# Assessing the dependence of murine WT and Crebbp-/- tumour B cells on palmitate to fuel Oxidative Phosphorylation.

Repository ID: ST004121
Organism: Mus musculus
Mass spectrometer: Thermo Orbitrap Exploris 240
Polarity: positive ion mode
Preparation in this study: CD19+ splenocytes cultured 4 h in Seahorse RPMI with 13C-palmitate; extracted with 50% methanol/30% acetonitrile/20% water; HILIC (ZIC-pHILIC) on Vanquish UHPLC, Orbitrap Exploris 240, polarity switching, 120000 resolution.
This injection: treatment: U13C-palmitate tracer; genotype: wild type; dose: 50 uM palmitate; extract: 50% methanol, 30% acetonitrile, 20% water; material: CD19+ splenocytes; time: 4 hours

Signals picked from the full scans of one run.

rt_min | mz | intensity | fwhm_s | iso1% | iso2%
13.29 | 194.085 | 8.7e5 | 7 | - | -
13.31 | 118.086 | 6.6e5 | 12 | - | -
13.34 | 175.133 | 5.9e4 | 20 | - | -
13.35 | 621.319 | 2.0e5 | 7 | - | -
13.37 | 212.103 | 2.9e5 | 10 | - | -
13.37 | 706.227 | 6.1e4 | 11 | - | -
13.40 | 102.055 | 3.2e5 | 10 | - | -
13.42 | 367.182 | 4.8e4 | 25 | - | -
13.44 | 827.923 | 1.5e5 | 6 | - | -
13.45 | 194.085 | 9.0e5 | 16 | - | -
13.45 | 828.090 | 1.5e5 | 41 | - | -
13.45 | 482.216 | 8.2e4 | 24 | - | -
13.45 | 143.082 | 4.8e4 | 91 | - | -
13.47 | 291.069 | 8.4e4 | 184 | - | -
13.47 | 212.137 | 6.5e4 | 44 | - | -
13.47 | 617.823 | 5.4e4 | 7 | - | -
13.53 | 621.444 | 1.3e5 | 5 | - | -
13.53 | 828.758 | 6.2e4 | 15 | - | -
13.53 | 827.756 | 6.2e4 | 19 | - | -
13.55 | 709.792 | 1.7e5 | 37 | - | -
13.55 | 512.735 | 6.7e4 | 16 | - | -
13.56 | 212.089 | 3.8e5 | 27 | - | -
13.58 | 212.052 | 6.5e4 | 55 | - | -
13.58 | 100.039 | 5.5e4 | 36 | - | -
13.59 | 710.221 | 2.0e5 | 25 | - | -
13.59 | 252.049 | 5.0e4 | 36 | - | -
13.61 | 709.648 | 1.0e5 | 12 | - | -
13.61 | 114.055 | 5.6e4 | 188 | - | -
13.61 | 212.109 | 5.5e4 | 11 | - | -
13.63 | 545.999 | 5.3e4 | 79 | - | -
13.66 | 118.086 | 6.1e5 | 9 | - | -
13.66 | 123.040 | 3.2e5 | 215 | 14 | -
13.67 | 621.570 | 9.4e4 | 24 | - | -
13.67 | 194.102 | 6.9e4 | 96 | - | -
13.69 | 215.094 | 1.8e5 | 33 | 14 | -
13.69 | 710.365 | 1.5e5 | 21 | - | -
13.73 | 511.733 | 5.3e5 | 116 | 46 | -
13.73 | 290.035 | 8.2e4 | 130 | - | -
13.74 | 709.935 | 3.4e5 | 7 | - | -
13.74 | 710.078 | 2.4e5 | 57 | - | -
13.74 | 141.051 | 5.3e4 | 40 | - | -
13.76 | 212.088 | 4.2e5 | 32 | - | -
13.76 | 828.257 | 1.6e5 | 70 | - | -
13.76 | 398.187 | 5.1e4 | 29 | - | -
13.77 | 828.591 | 8.6e4 | 16 | - | -
13.79 | 617.949 | 4.9e4 | 4 | - | -
13.79 | 292.643 | 4.6e4 | 23 | - | -
13.81 | 118.086 | 6.6e5 | 13 | - | -
13.81 | 616.288 | 5.2e4 | 76 | - | -
13.82 | 125.038 | 5.7e4 | 20 | - | -
13.84 | 256.166 | 6.0e4 | 56 | - | -
13.84 | 412.188 | 4.7e4 | 6 | - | -
13.87 | 212.105 | 1.8e5 | 10 | - | -
13.89 | 212.107 | 7.9e4 | 18 | - | -
13.92 | 274.994 | 6.3e4 | 76 | - | -
13.94 | 621.194 | 1.1e5 | 9 | - | -
13.94 | 100.078 | 5.2e4 | 12 | - | -
13.95 | 446.169 | 1.8e5 | 123 | - | -
13.95 | 252.049 | 6.6e4 | 54 | - | -
13.95 | 343.666 | 6.1e4 | 25 | - | -
13.97 | 139.018 | 1.4e5 | 159 | - | -
13.97 | 280.984 | 4.6e4 | 83 | - | -
13.98 | 118.086 | 6.4e5 | 9 | - | -
13.98 | 612.182 | 5.1e4 | 108 | - | -
13.98 | 137.984 | 4.5e4 | 76 | - | -
14.00 | 186.124 | 4.5e5 | 173 | - | -
14.00 | 405.200 | 3.9e5 | 173 | - | -
14.00 | 102.055 | 3.1e5 | 18 | - | -
14.00 | 621.444 | 1.5e5 | 21 | - | -
14.00 | 172.097 | 5.1e4 | 84 | - | -
14.02 | 512.735 | 6.9e4 | 61 | - | -
14.03 | 452.000 | 4.7e4 | 24 | - | -
14.03 | 256.984 | 4.5e4 | 75 | - | -
14.05 | 193.095 | 1.0e5 | 123 | - | -
14.05 | 114.066 | 5.0e4 | 51 | - | -
14.07 | 503.230 | 1.4e5 | 92 | - | -
14.07 | 343.145 | 4.5e4 | 5 | - | -
14.08 | 376.893 | 4.7e4 | 22 | - | -
14.10 | 273.960 | 9.0e4 | 55 | - | -
14.10 | 827.756 | 5.7e4 | 12 | - | -
14.12 | 407.187 | 5.5e4 | 30 | - | -
14.13 | 100.078 | 4.4e4 | 11 | - | -
14.15 | 254.064 | 4.6e4 | 90 | - | -
14.16 | 118.086 | 5.5e5 | 7 | - | -
14.18 | 212.113 | 4.7e4 | 37 | - | -
14.20 | 212.108 | 8.6e4 | 8 | - | -
14.21 | 447.161 | 1.2e5 | 116 | - | -
14.25 | 212.088 | 3.8e5 | 25 | - | -
14.25 | 212.052 | 6.9e4 | 45 | - | -
14.26 | 608.272 | 6.2e4 | 22 | - | -
14.26 | 297.960 | 5.3e4 | 92 | - | -
14.28 | 502.728 | 2.9e5 | 113 | - | -
14.28 | 274.057 | 1.2e5 | 150 | - | -
14.28 | 251.054 | 7.6e4 | 127 | - | -
14.28 | 219.983 | 4.7e4 | 120 | - | -
14.33 | 710.508 | 8.9e4 | 23 | - | -
14.33 | 301.648 | 5.8e4 | 48 | - | -
14.34 | 397.184 | 4.9e5 | 128 | - | -
14.34 | 343.165 | 2.1e5 | 117 | - | -
14.34 | 233.968 | 5.6e4 | 89 | - | -
